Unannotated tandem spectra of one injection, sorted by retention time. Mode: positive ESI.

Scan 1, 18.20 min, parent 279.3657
- dominant [>50%]: 219.154
- intermediate [10-50%]: 149.114, 201.107, 205.136
- minor [<10%]: 167.108, 215.117, 219.992, 243.305, 261.062

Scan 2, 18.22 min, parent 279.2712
- dominant [>50%]: 149.122, 219.115
- intermediate [10-50%]: 205.135
- minor [<10%]: 173.085, 191.138, 201.154, 204.085, 233.210, 235.211, 261.171

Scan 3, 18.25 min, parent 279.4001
- dominant [>50%]: 219.131
- intermediate [10-50%]: 149.135, 205.131
- minor [<10%]: 191.224, 201.162, 220.095, 249.148, 261.218, 265.023

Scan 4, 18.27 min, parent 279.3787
- dominant [>50%]: 149.106, 219.103
- intermediate [10-50%]: 201.096, 205.142
- minor [<10%]: 173.154, 175.179, 199.179, 202.085, 222.273, 257.150

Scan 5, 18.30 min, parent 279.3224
- dominant [>50%]: 219.130
- intermediate [10-50%]: 149.118, 201.115, 205.120
- minor [<10%]: 204.762, 218.086, 220.054, 231.055, 243.211, 255.992

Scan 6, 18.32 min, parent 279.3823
- dominant [>50%]: 219.127
- intermediate [10-50%]: 149.146, 205.120
- minor [<10%]: 172.991, 187.180, 191.099, 201.084, 223.067, 243.055

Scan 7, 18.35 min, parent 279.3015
- dominant [>50%]: 149.133, 219.108
- intermediate [10-50%]: 201.154, 205.081
- minor [<10%]: 150.806, 191.148, 222.991, 223.272, 229.211, 252.304

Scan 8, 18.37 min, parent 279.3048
- dominant [>50%]: 219.130
- intermediate [10-50%]: 149.147, 201.135, 205.096
- minor [<10%]: 135.023, 167.179, 190.930, 204.777, 243.246

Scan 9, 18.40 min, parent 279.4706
- dominant [>50%]: 149.079, 219.125
- intermediate [10-50%]: 201.124, 205.199
- minor [<10%]: 173.117, 187.147, 191.148, 204.902, 215.093, 235.117

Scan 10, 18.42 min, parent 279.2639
- dominant [>50%]: 149.115, 219.152
- intermediate [10-50%]: 201.177, 205.157
- minor [<10%]: 167.180, 168.117, 190.085, 200.960, 223.070, 233.211

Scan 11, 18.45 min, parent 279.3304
- dominant [>50%]: 149.133, 219.131
- intermediate [10-50%]: 201.184, 205.126
- minor [<10%]: 191.148, 243.117, 261.179

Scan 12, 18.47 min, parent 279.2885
- dominant [>50%]: 149.123, 219.101
- intermediate [10-50%]: 201.076, 205.056
- minor [<10%]: 190.963, 204.245, 220.054

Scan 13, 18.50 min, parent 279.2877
- dominant [>50%]: 219.114
- intermediate [10-50%]: 149.114, 201.133, 205.093
- minor [<10%]: 222.899, 223.159

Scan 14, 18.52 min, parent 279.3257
- dominant [>50%]: 219.118
- intermediate [10-50%]: 149.109, 201.148, 205.083
- minor [<10%]: 173.085, 179.054, 194.117, 203.211, 223.180, 263.210

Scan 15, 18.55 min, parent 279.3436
- dominant [>50%]: 219.135
- intermediate [10-50%]: 149.098, 201.091, 205.116
- minor [<10%]: 171.179, 204.871, 220.179, 261.308

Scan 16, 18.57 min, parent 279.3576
- dominant [>50%]: 219.099
- intermediate [10-50%]: 149.118, 201.091, 205.080
- minor [<10%]: 220.023, 255.898

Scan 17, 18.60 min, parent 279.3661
- dominant [>50%]: 149.148, 219.124
- intermediate [10-50%]: 201.147, 205.132
- minor [<10%]: 197.180, 204.148, 223.284, 262.055, 274.962

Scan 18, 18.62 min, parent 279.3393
- dominant [>50%]: 149.106, 219.105
- intermediate [10-50%]: 201.167, 205.093
- minor [<10%]: 166.929, 223.194, 233.086, 268.929

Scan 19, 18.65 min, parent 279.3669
- dominant [>50%]: 219.129
- intermediate [10-50%]: 149.148, 205.148
- minor [<10%]: 146.148, 191.199, 201.060, 215.211, 223.211, 243.130, 261.174

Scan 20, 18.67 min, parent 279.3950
- dominant [>50%]: 149.163, 219.145
- intermediate [10-50%]: 205.133
- minor [<10%]: 159.023, 173.148, 191.134, 201.132, 201.244, 204.239, 205.263

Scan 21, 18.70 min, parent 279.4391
- dominant [>50%]: 219.143
- intermediate [10-50%]: 149.115, 201.137, 205.116
- minor [<10%]: 204.781, 207.055, 220.961, 238.023, 244.179, 255.961

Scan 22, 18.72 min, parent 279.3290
- dominant [>50%]: 149.138, 219.127
- intermediate [10-50%]: 201.090, 205.155
- minor [<10%]: 191.085, 193.898, 233.179, 237.148, 242.116, 260.930

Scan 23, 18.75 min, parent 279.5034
- dominant [>50%]: 219.107
- intermediate [10-50%]: 149.100, 205.134
- minor [<10%]: 167.209, 191.110, 201.142, 209.116, 239.054, 242.117, 253.116

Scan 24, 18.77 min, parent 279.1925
- dominant [>50%]: 149.119, 219.117
- intermediate [10-50%]: 201.134, 205.135, 233.085
- minor [<10%]: 167.023, 220.929, 223.209, 263.148

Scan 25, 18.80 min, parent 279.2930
- dominant [>50%]: 219.141
- intermediate [10-50%]: 149.126, 201.124, 205.010
- minor [<10%]: 109.148, 167.054, 173.148, 190.179, 223.086, 255.898

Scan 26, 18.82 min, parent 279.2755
- dominant [>50%]: 219.119
- intermediate [10-50%]: 149.119, 201.119, 205.117
- minor [<10%]: 243.086, 261.179

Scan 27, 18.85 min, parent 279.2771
- dominant [>50%]: 149.162, 219.152
- intermediate [10-50%]: 201.165, 205.140
- minor [<10%]: 191.205, 223.165, 225.180, 236.273, 243.055, 261.304

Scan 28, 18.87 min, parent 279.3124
- dominant [>50%]: 219.111
- intermediate [10-50%]: 149.162, 201.072, 205.097
- minor [<10%]: 81.085, 191.180, 220.117, 250.992, 256.054, 261.180

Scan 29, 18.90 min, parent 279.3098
- dominant [>50%]: 219.120
- intermediate [10-50%]: 149.105, 201.150, 205.144
- minor [<10%]: 191.108, 219.992, 223.154, 261.273

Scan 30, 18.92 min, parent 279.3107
- dominant [>50%]: 219.094
- intermediate [10-50%]: 149.093, 201.137, 205.175
- minor [<10%]: 167.093, 172.992, 190.994, 204.770, 223.179, 256.054

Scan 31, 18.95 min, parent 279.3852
- dominant [>50%]: 149.112, 219.117
- intermediate [10-50%]: 201.051, 205.178
- minor [<10%]: 261.229

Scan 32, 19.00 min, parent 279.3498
- dominant [>50%]: 149.095, 219.123
- intermediate [10-50%]: 201.105, 205.162
- minor [<10%]: 137.151, 199.187, 243.211, 244.305, 255.117, 261.055

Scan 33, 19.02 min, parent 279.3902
- dominant [>50%]: 219.124
- intermediate [10-50%]: 149.113, 201.114, 205.144
- minor [<10%]: 167.117, 193.210, 233.148, 257.054

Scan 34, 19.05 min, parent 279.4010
- dominant [>50%]: 219.140
- intermediate [10-50%]: 149.106, 205.119
- minor [<10%]: 161.211, 165.023, 167.103, 191.117, 201.106, 237.992, 261.178

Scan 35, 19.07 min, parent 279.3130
- dominant [>50%]: 219.130
- intermediate [10-50%]: 149.118, 201.110, 205.110
- minor [<10%]: 164.961, 223.179, 259.872, 261.125, 261.294

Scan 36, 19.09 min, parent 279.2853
- dominant [>50%]: 149.090, 219.137
- intermediate [10-50%]: 201.099, 205.142
- minor [<10%]: 166.960, 204.179, 214.804, 223.171, 243.148, 259.148

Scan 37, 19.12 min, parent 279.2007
- dominant [>50%]: 149.102, 219.131
- intermediate [10-50%]: 201.233, 205.105
- minor [<10%]: 173.117, 191.119, 238.117, 255.950

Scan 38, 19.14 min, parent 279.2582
- dominant [>50%]: 149.106, 219.136
- intermediate [10-50%]: 201.133, 205.102
- minor [<10%]: 181.117, 223.116, 236.992, 243.261, 258.086, 262.055

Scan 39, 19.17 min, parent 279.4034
- dominant [>50%]: 149.096, 205.127, 219.124
- intermediate [10-50%]: 201.187
- minor [<10%]: 233.273, 236.273, 238.023, 243.273, 250.242, 261.054

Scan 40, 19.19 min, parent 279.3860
- dominant [>50%]: 219.093
- intermediate [10-50%]: 149.118, 201.028, 205.101
- minor [<10%]: 163.086, 169.149, 251.180, 261.253

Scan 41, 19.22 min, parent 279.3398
- dominant [>50%]: 219.123
- intermediate [10-50%]: 149.124, 201.091, 205.175
- minor [<10%]: 167.138, 191.204, 223.126, 261.211

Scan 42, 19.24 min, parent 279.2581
- dominant [>50%]: 219.135
- intermediate [10-50%]: 149.146, 201.118, 204.952
- minor [<10%]: 205.188, 223.179, 237.211, 238.086, 243.211, 261.196

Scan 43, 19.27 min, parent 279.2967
- dominant [>50%]: 219.128
- intermediate [10-50%]: 149.119, 201.108, 205.109
- minor [<10%]: 167.054, 222.117, 249.148, 262.273

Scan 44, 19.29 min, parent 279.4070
- dominant [>50%]: 219.112
- intermediate [10-50%]: 149.088, 205.160
- minor [<10%]: 191.233, 201.088, 201.248, 256.310

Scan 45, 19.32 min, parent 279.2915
- dominant [>50%]: 219.145
- intermediate [10-50%]: 149.115, 201.135, 205.146
- minor [<10%]: 163.210, 173.068, 191.087, 223.117, 236.992, 237.917

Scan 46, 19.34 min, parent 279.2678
- dominant [>50%]: 149.173, 219.132
- intermediate [10-50%]: 173.148, 204.953
- minor [<10%]: 201.096, 205.197, 220.149, 223.051, 233.273, 241.994

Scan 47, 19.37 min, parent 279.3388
- dominant [>50%]: 149.093, 219.112
- intermediate [10-50%]: 201.046, 205.155
- minor [<10%]: 131.117, 167.117, 191.023, 201.209, 220.086, 251.086

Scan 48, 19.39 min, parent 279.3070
- dominant [>50%]: 219.161
- intermediate [10-50%]: 149.124, 201.077, 205.148
- minor [<10%]: 220.210, 221.210, 233.117

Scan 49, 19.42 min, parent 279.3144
- dominant [>50%]: 149.101, 219.152
- intermediate [10-50%]: 201.113
- minor [<10%]: 190.934, 191.154, 197.116, 201.214, 205.154, 223.117, 237.992

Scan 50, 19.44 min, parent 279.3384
- dominant [>50%]: 219.163
- intermediate [10-50%]: 149.094, 201.141, 205.087
- minor [<10%]: 160.179, 190.119, 273.929

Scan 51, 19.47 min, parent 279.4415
- dominant [>50%]: 219.137
- intermediate [10-50%]: 149.096, 201.104, 205.101
- minor [<10%]: 243.085

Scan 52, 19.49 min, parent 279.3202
- dominant [>50%]: 149.126, 219.096
- intermediate [10-50%]: 201.128, 205.138
- minor [<10%]: 167.077, 173.180, 204.804, 237.196, 243.148, 261.273

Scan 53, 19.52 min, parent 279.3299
- dominant [>50%]: 149.122, 205.152, 219.110
- intermediate [10-50%]: 201.126
- minor [<10%]: 145.179, 191.023, 223.117, 237.087, 242.148, 261.120

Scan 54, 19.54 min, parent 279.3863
- dominant [>50%]: 149.141, 219.143
- intermediate [10-50%]: 201.115, 205.129
- minor [<10%]: 169.117, 170.992, 173.166, 203.992, 233.117, 261.198

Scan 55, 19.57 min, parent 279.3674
- dominant [>50%]: 149.145, 219.114
- intermediate [10-50%]: 201.141, 205.157
- minor [<10%]: 167.054, 172.180, 192.991, 223.071, 247.242, 261.169

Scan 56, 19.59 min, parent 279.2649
- dominant [>50%]: 219.153
- intermediate [10-50%]: 149.131, 205.150
- minor [<10%]: 129.147, 167.148, 171.992, 201.146, 222.242, 237.930, 243.179

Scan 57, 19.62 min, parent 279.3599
- dominant [>50%]: 149.115, 219.171
- intermediate [10-50%]: 201.135, 205.130
- minor [<10%]: 173.148, 197.179, 223.200, 234.179, 250.305, 261.186

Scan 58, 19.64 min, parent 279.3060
- dominant [>50%]: 149.106, 219.130
- intermediate [10-50%]: 201.131, 205.051
- minor [<10%]: 191.199, 197.211, 210.930, 259.023, 260.273, 264.242

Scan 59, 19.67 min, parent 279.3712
- dominant [>50%]: 219.121
- intermediate [10-50%]: 149.101, 201.136, 205.201
- minor [<10%]: 221.085, 223.273, 233.273, 241.836, 250.835, 261.149

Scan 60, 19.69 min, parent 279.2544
- dominant [>50%]: 149.113, 219.124
- intermediate [10-50%]: 201.158, 205.161, 261.226
- minor [<10%]: 141.179, 203.211, 204.773, 243.054, 255.742

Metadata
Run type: blank
Method: positive mode, ion trap
Dataset: C.lacinia e T. diversifolia
Accession: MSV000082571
